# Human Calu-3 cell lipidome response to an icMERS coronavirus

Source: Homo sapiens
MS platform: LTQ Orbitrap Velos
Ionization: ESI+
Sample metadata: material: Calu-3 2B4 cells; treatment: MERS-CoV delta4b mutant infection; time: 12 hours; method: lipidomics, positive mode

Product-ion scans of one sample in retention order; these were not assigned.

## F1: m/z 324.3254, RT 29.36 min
(95.134 10) | (149.053 12) | (156.168 21) | (184.186 31) | (198.240 13) | (247.298 29) | (264.211 9) | (265.309 22) | (268.316 20) | (282.326 25) | (288.802 16) | (304.237 9) | (306.300 100) | (307.355 46)

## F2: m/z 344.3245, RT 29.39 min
(93.892 2) | (102.016 2) | (104.991 2) | (165.014 2) | (173.096 12) | (177.093 3) | (201.127 100) | (219.139 6) | (296.331 7) | (326.340 3)

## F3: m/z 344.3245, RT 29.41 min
(125.167 3) | (135.121 4) | (149.069 3) | (163.060 5) | (173.134 6) | (177.139 5) | (201.143 100) | (215.170 3) | (219.185 9) | (272.341 4) | (275.217 4) | (282.310 5) | (283.325 5) | (327.369 19)

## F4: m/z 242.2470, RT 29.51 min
(100.054 36) | (102.121 73) | (136.976 12) | (138.948 9) | (143.118 8) | (154.125 10) | (157.850 10) | (168.048 10) | (191.091 16) | (197.194 36) | (199.020 30) | (206.122 23) | (224.279 100) | (225.069 79)

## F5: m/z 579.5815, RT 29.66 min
(104.107 16) | (112.997 5) | (128.954 17) | (167.979 22) | (184.073 32) | (185.076 6) | (185.990 8) | (284.294 94) | (296.294 100) | (363.150 5) | (422.142 6) | (470.814 5) | (519.281 30) | (537.294 10)

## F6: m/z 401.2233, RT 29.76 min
(167.020 5) | (269.187 4) | (311.360 13) | (312.315 8) | (341.266 6) | (345.222 100) | (346.280 10) | (357.249 4) | (359.360 5) | (365.076 12) | (371.371 6) | (382.727 7) | (383.457 54) | (384.395 10)

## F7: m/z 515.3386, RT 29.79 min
(132.899 6) | (210.019 4) | (225.864 4) | (226.069 5) | (343.116 5) | (403.203 15) | (441.254 34) | (459.265 100) | (482.345 4) | (515.346 9)

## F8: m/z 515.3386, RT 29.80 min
(209.079 4) | (369.263 4) | (403.163 3) | (421.343 3) | (430.264 4) | (441.296 16) | (455.312 4) | (457.323 3) | (459.345 100) | (464.340 3) | (497.408 48) | (498.255 10) | (499.370 3) | (507.178 8)

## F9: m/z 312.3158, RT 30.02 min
(97.106 2) | (150.141 2) | (164.110 2) | (171.119 2) | (199.178 2) | (200.231 1) | (213.201 2) | (214.161 2) | (227.258 2) | (242.275 2) | (275.266 5) | (277.286 46) | (294.341 16) | (295.330 100)

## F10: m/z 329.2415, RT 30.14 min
(175.009 20) | (176.810 9) | (197.168 11) | (205.125 8) | (207.122 8) | (209.219 14) | (213.008 8) | (217.186 7) | (251.025 35) | (252.983 100) | (255.188 32) | (273.088 9) | (311.268 51) | (312.292 10)

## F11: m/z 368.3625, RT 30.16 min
(237.176 4) | (238.216 3) | (270.225 3) | (294.365 5) | (295.334 7) | (307.319 5) | (311.265 3) | (326.403 6) | (327.404 3) | (333.403 5) | (340.418 100) | (350.376 59) | (351.279 16) | (352.272 3)

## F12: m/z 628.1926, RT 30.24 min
(223.054 30) | (341.345 54) | (344.134 16) | (371.050 100) | (395.317 16) | (445.169 25) | (566.680 16) | (567.522 16) | (568.561 16) | (569.377 55) | (583.544 18) | (593.350 48) | (610.670 85) | (611.493 48)

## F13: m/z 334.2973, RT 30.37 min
(109.048 12) | (173.144 8) | (175.116 9) | (193.182 8) | (196.186 7) | (204.165 5) | (217.188 10) | (221.254 11) | (222.200 7) | (240.160 6) | (250.118 10) | (291.086 8) | (299.326 40) | (317.303 100)

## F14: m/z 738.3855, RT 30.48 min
(329.228 3) | (373.431 2) | (433.519 2) | (445.015 2) | (546.525 4) | (548.404 22) | (592.832 3) | (636.603 2) | (640.682 2) | (680.588 5) | (681.442 4) | (695.419 100) | (720.102 2) | (720.828 6)

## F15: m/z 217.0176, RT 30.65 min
(111.044 14) | (121.100 2) | (129.053 2) | (155.070 57) | (171.870 2) | (173.081 36) | (179.915 2) | (189.091 3) | (199.096 4) | (217.018 100)

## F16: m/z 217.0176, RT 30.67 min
(109.027 7) | (111.044 22) | (121.025 7) | (129.036 7) | (132.972 22) | (147.195 9) | (155.015 54) | (157.078 77) | (157.994 8) | (161.064 32) | (173.124 70) | (175.959 11) | (199.070 100)

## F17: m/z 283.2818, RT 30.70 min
(114.094 3) | (128.047 4) | (135.039 3) | (142.086 4) | (149.052 4) | (163.191 3) | (170.192 4) | (177.104 3) | (185.104 4) | (213.186 3) | (247.239 36) | (248.231 61) | (265.262 62) | (266.259 100)

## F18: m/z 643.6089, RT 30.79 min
(267.194 42) | (454.066 37) | (457.390 22) | (531.660 28) | (555.545 24) | (558.467 24) | (580.355 38) | (583.539 36) | (585.293 35) | (596.146 27) | (625.610 100) | (626.465 61) | (634.934 28) | (635.545 26)

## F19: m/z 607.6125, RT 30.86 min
(184.027 1) | (275.322 2) | (298.306 85) | (310.324 90) | (323.243 100) | (341.185 8) | (413.426 2) | (495.392 2) | (547.502 1) | (549.610 5) | (551.380 11) | (552.317 2) | (589.697 10) | (590.661 2)

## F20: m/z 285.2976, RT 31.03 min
(71.063 6) | (123.093 5) | (135.133 6) | (137.142 6) | (158.127 8) | (173.051 6) | (182.178 5) | (211.187 6) | (225.026 14) | (225.936 5) | (227.136 12) | (243.296 11) | (267.154 43) | (268.311 100)

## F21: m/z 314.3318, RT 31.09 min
(88.021 6) | (98.120 7) | (102.071 22) | (117.057 7) | (128.836 5) | (139.129 7) | (188.190 8) | (200.110 8) | (209.152 7) | (254.163 6) | (258.179 6) | (279.210 9) | (296.301 100) | (297.178 31)

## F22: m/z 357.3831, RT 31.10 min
(92.088 30) | (168.134 30) | (174.143 36) | (190.109 30) | (231.173 100) | (255.754 42) | (302.191 40) | (307.924 34)

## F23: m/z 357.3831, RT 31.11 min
(115.075 11) | (137.111 16) | (157.091 12) | (208.900 7) | (215.124 7) | (217.275 8) | (231.234 45) | (245.148 14) | (283.172 15) | (285.034 6) | (297.227 13) | (300.202 11) | (301.171 25) | (339.400 100)

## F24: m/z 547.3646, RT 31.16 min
(414.362 9) | (461.995 10) | (462.926 10) | (482.860 12) | (484.765 15) | (486.499 12) | (487.454 12) | (489.455 20) | (491.416 8) | (504.742 14) | (511.724 12) | (519.474 20) | (529.483 57) | (530.520 100)

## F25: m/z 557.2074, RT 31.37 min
(109.082 1) | (183.095 10) | (339.953 14) | (433.493 1) | (497.425 1) | (522.640 2) | (538.550 8) | (540.064 100) | (540.720 5)

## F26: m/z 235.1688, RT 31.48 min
(113.093 18) | (123.119 22) | (131.094 47) | (133.167 22) | (137.159 44) | (143.148 23) | (149.100 13) | (151.131 21) | (157.094 27) | (161.109 16) | (163.107 14) | (179.139 40) | (193.135 100) | (207.213 29)

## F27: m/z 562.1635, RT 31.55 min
(361.308 58) | (362.335 10) | (421.463 18) | (445.684 7) | (476.992 9) | (500.786 6) | (501.551 14) | (502.482 6) | (516.568 52) | (517.463 40) | (518.603 7) | (532.791 9) | (543.611 22) | (544.515 100)

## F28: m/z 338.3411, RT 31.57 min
(74.067 30) | (83.109 11) | (184.235 25) | (198.171 20) | (212.247 14) | (226.271 13) | (240.298 17) | (247.293 17) | (254.278 32) | (268.297 19) | (282.335 21) | (296.370 10) | (320.379 31) | (321.368 100)

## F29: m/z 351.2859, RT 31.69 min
(109.059 9) | (127.140 10) | (155.025 11) | (179.122 14) | (240.205 14) | (263.271 9) | (275.286 15) | (291.276 13) | (293.293 10) | (295.272 9) | (307.312 11) | (315.282 31) | (333.382 100) | (334.382 34)

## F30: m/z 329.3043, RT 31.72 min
(98.984 100) | (107.121 5) | (128.953 20) | (132.012 7) | (174.991 16) | (183.063 8) | (186.911 7) | (208.117 6) | (209.096 9) | (226.884 17) | (255.119 8) | (296.690 7) | (299.312 22) | (310.154 6)
